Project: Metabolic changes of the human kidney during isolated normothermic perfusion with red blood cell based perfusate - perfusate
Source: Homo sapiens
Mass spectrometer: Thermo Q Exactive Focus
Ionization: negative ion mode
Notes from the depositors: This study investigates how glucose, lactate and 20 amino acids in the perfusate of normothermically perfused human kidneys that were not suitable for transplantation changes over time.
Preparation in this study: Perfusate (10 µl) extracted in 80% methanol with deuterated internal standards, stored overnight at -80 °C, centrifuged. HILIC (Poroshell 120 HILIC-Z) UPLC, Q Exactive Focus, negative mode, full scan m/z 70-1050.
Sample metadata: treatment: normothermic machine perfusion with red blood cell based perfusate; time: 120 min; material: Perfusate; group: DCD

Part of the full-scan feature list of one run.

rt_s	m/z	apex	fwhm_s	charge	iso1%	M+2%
1359	96.977	1.1e5	6	-	-	-
1360	192.077	3.7e4	110	-	-	-
1360	248.973	2.5e5	187	-	-	-
1360	270.088	9.0e4	140	-	-	-
1360	311.168	7.8e4	136	-	-	-
1360	194.856	4.3e4	100	-	-	-
1360	136.863	3.9e4	112	-	-	-
1360	163.008	3.2e4	155	-	-	-
1360	297.152	2.9e4	125	-	-	-
1360	279.232	2.9e4	90	-	-	-
1362	118.927	6.6e4	168	-	-	-
1362	228.205	3.0e4	125	-	-	-
1362	117.928	2.6e5	246	-	-	-
1363	134.973	8.8e4	155	-	-	-
1364	131.061	3.7e4	129	-	-	-
1364	187.107	1.9e5	165	-	-	-
1364	158.956	7.5e4	122	-	-	-
1364	275.935	3.5e4	104	-	-	-
1364	339.926	3.4e4	85	-	-	-
1364	333.131	2.9e4	69	-	-	-
1365	172.088	9.0e4	170	1	13	-
1365	214.047	4.2e4	162	-	-	-
1366	150.111	3.2e4	82	-	-	-
1366	146.024	5.4e4	158	-	-	-
1368	101.061	1.0e5	216	-	-	-
1368	161.072	3.2e4	218	-	-	-
1369	114.934	9.7e4	247	-	-	-
1369	126.905	3.6e4	133	-	-	-
1369	135.092	8.8e4	110	-	-	-
1369	160.954	7.2e4	132	-	-	-
1369	123.022	2.9e4	21	-	-	-
1370	210.088	1.3e5	121	-	-	-
1370	183.096	6.9e4	90	-	-	-
1370	298.913	3.2e4	73	-	-	-
1370	161.913	1.1e5	100	-	-	-
1370	145.077	1.0e5	136	-	-	-
1370	235.120	4.7e4	110	-	-	-
1371	258.920	4.2e4	111	-	-	-
1371	284.267	2.4e5	129	-	-	-
1371	357.937	4.4e4	67	-	-	-
1371	371.054	3.3e4	55	-	-	-
1371	101.981	3.3e4	48	-	-	-
1371	206.942	2.5e5	150	-	-	-
1371	81.046	1.1e5	100	-	-	-
1371	140.986	5.1e4	26	-	-	-
1372	214.070	2.1e5	222	1	13	-
1372	201.122	6.2e4	168	-	-	-
1373	136.891	2.8e5	104	-	-	-
1373	96.977	1.1e5	17	-	-	-
1373	257.239	3.6e4	135	-	-	-
1373	134.865	9.2e4	120	-	-	-
1373	159.075	5.7e4	125	-	-	-
1373	160.935	3.8e4	67	-	-	-
1373	319.152	3.7e4	101	-	-	-
1373	198.954	6.2e4	136	-	-	-
1374	209.129	3.7e4	87	-	-	-
1374	125.900	3.1e4	7	-	-	-
1374	221.104	1.6e5	125	-	-	-
1374	151.051	1.5e5	140	-	-	-
1374	243.899	9.0e4	95	-	-	-
1375	194.093	4.3e4	122	-	-	-
1376	111.020	9.1e4	189	-	-	-
1376	129.092	5.8e4	285	-	-	-
1378	123.056	2.1e5	138	-	-	-
1378	227.201	2.0e5	135	-	-	-
1378	137.072	4.7e4	117	-	-	-
1378	248.080	3.9e4	26	-	-	-
1378	216.853	2.7e5	71	-	-	-
1378	349.073	2.0e5	130	-	-	-
1378	281.248	1.5e5	125	-	-	-
1378	84.009	1.1e5	151	-	-	-
1378	176.983	9.0e4	246	-	-	-
1378	148.096	8.4e4	136	-	-	-
1378	171.831	4.3e4	103	-	-	-
1378	118.004	3.9e4	153	-	-	-
1378	245.894	3.8e4	80	-	-	-
1378	141.067	3.2e4	71	-	-	-
1379	189.139	8.3e4	140	-	-	-
1380	146.966	2.8e5	65	-	-	-
1380	214.135	2.6e5	190	1	14	-
1380	132.868	1.6e5	125	-	-	-
1380	241.217	1.2e5	126	-	-	-
1380	161.108	8.7e4	135	-	-	-
1380	167.836	6.6e4	104	-	-	-
1380	132.900	5.3e4	93	-	-	-
1380	196.853	3.7e4	96	-	-	-
1380	125.900	3.2e4	3	-	-	-
1380	131.010	2.9e4	113	-	-	-
1380	253.217	1.2e5	110	-	-	-
1380	217.853	6.4e4	65	-	-	-
1380	175.124	5.7e4	133	-	-	-
1380	180.078	4.4e4	123	-	-	-
1380	293.176	3.4e4	124	-	-	-
1380	282.251	3.3e4	87	-	-	-
1380	178.962	3.2e4	106	-	-	-
1401	322.055	1.5e5	23	-	-	-
1401	324.051	5.6e4	24	-	-	-
1403	173.957	6.4e4	3	-	-	-
1403	154.947	6.0e4	4	-	-	-
1403	364.055	5.4e4	14	1	14	9
1403	174.954	3.4e4	4	-	-	-
1404	232.924	1.2e5	1	-	-	-
1404	96.977	6.2e4	19	-	-	-
1404	232.979	4.7e4	2	-	-	-
1405	123.902	4.6e4	13	-	-	-
1405	217.853	1.5e5	11	-	-	-
1405	404.014	1.4e5	12	-	-	-
1405	133.066	1.2e5	11	1	10	-
1405	214.859	7.6e4	11	-	-	-
1405	81.046	6.8e4	23	-	-	-
1405	160.935	5.5e4	12	-	-	-
1405	316.889	4.7e4	12	1	23	10
1405	114.936	4.1e4	13	-	-	-
1405	218.852	3.8e4	11	-	-	-
1405	394.867	3.6e4	12	1	28	18
1405	221.874	3.5e4	11	-	-	-
1405	339.926	3.2e4	15	1	19	-
1406	294.830	1.2e5	10	1	28	-
1410	187.051	1.3e5	27	-	-	-
1411	219.175	1.6e5	25	-	-	-
1411	272.883	7.6e4	13	-	-	-
1411	96.977	7.1e4	5	-	-	-
1411	192.911	4.3e4	14	-	-	-
1411	371.055	3.5e4	13	-	-	-
1411	405.015	3.0e4	12	-	-	-
1411	83.025	9.3e4	12	-	-	-
1411	106.041	4.2e4	11	-	-	-
1411	196.903	3.6e4	13	-	-	-
1412	87.045	7.4e4	10	-	-	-
1412	158.939	5.3e4	12	-	-	-
1412	152.035	2.9e4	13	-	-	-
1412	305.081	2.3e5	3	1	19	8
1412	149.108	2.2e5	22	1	10	-
1412	151.040	1.9e5	2	1	7	-
1412	114.934	1.7e5	12	-	-	-
1412	229.050	1.4e5	2	1	15	-
1412	135.894	1.2e5	10	-	-	-
1412	137.024	1.2e5	2	1	8	-
1412	118.927	1.2e5	12	-	-	-
1412	109.040	1.1e5	13	-	-	-
1412	138.013	9.4e4	17	-	-	-
1412	76.970	8.6e4	28	-	-	-
1412	123.056	8.4e4	13	-	-	-
1412	197.060	6.5e4	2	-	-	-
1412	132.900	6.3e4	11	-	-	-
1412	357.937	5.8e4	14	1	18	-
1412	118.030	5.3e4	2	-	-	-
1412	86.025	5.1e4	3	-	-	-
1412	397.108	4.5e4	3	1	34	-
1412	115.076	4.4e4	13	-	-	-
1412	227.071	4.1e4	2	-	-	-
1412	289.086	4.1e4	3	-	-	-
1412	101.981	4.1e4	12	-	-	-
1412	243.066	4.0e4	3	-	-	-
1412	149.061	3.9e4	2	-	-	-
1412	123.988	3.9e4	11	-	-	-
1412	381.113	3.8e4	3	1	29	-
1412	137.892	3.2e4	10	-	-	-
1412	136.040	3.1e4	2	-	-	-
1412	115.040	3.0e4	3	-	-	-
1413	85.999	1.5e5	11	-	-	-
1413	162.913	1.3e5	4	1	8	-
1413	201.906	1.2e5	11	-	-	-
1413	257.939	8.3e4	4	-	-	-
1413	115.921	6.8e4	4	-	-	-
1413	434.051	4.3e4	4	-	-	-
1413	247.989	3.1e4	12	-	-	-
1413	163.912	2.9e4	4	-	-	-
1414	124.984	1.5e5	3	-	-	-
1414	284.958	8.4e4	3	-	-	-
1414	159.919	5.7e4	3	-	-	-
1414	281.983	5.2e4	3	-	-	-
1414	244.897	5.0e4	3	-	-	-
1414	243.899	9.1e4	4	-	-	-
1414	245.894	3.4e4	4	-	-	-
1414	232.924	3.2e4	2	-	-	-
1417	248.893	5.2e4	2	-	-	-
1422	255.233	6.3e4	13	1	17	-
1422	283.264	4.0e4	13	-	-	-
1422	212.075	1.7e5	13	1	10	-
1425	248.973	1.3e5	5	-	-	-
1425	146.966	6.7e4	5	-	-	-
1425	349.073	5.5e4	13	-	-	-
1427	155.001	9.8e4	3	1	2	-
1430	243.899	2.7e5	4	-	-	-
1430	245.894	1.1e5	4	-	-	-
1432	155.001	1.0e5	3	-	-	-
1432	244.897	7.3e4	4	-	-	-
1439	243.899	2.1e5	2	-	-	-
1439	248.973	1.2e5	2	-	-	-
1439	212.075	8.5e4	3	1	12	4
1439	245.894	7.9e4	2	1	4	13
1439	244.897	4.8e4	2	-	-	-
1454	243.899	8.6e4	4	-	-	-
1454	212.075	7.4e4	4	1	9	4
1454	248.973	3.7e4	4	1	2	-
1454	245.894	3.3e4	4	-	-	-
1460	243.899	9.2e4	3	-	-	-
1460	255.233	3.2e4	4	1	14	-
1461	212.075	8.3e4	4	1	10	4
1461	248.973	4.5e4	3	-	-	-
1461	245.894	3.4e4	4	-	-	-
